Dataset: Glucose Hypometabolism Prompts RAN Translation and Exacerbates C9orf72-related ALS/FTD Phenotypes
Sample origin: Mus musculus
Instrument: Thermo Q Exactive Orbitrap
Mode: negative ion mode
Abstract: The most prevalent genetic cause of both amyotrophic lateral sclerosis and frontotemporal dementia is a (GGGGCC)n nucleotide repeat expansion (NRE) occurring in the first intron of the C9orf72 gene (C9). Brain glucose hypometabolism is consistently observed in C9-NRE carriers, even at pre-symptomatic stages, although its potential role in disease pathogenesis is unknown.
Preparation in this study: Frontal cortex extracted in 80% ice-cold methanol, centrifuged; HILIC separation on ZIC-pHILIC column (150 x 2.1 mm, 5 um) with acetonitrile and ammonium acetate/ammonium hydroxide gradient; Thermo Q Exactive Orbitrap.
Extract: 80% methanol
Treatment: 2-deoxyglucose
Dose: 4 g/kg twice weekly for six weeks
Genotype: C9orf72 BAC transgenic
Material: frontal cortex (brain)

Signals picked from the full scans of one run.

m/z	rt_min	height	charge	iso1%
127.001	17.48	3.1e4	-	-
141.011	17.48	3.0e4	-	-
232.979	17.50	4.2e5	-	-
192.911	17.50	5.2e4	-	-
125.900	17.50	3.1e4	-	-
137.003	17.52	3.1e5	-	-
302.052	17.52	2.3e5	1	13
195.906	17.52	1.6e5	-	-
120.035	17.52	8.7e4	-	-
108.045	17.52	7.3e4	-	-
350.860	17.52	5.9e4	1	25
273.883	17.52	5.7e4	-	-
342.044	17.52	5.5e4	-	-
233.978	17.52	4.4e4	-	-
172.970	17.52	3.9e4	-	-
115.015	17.52	3.9e4	-	-
272.883	17.55	2.6e5	-	-
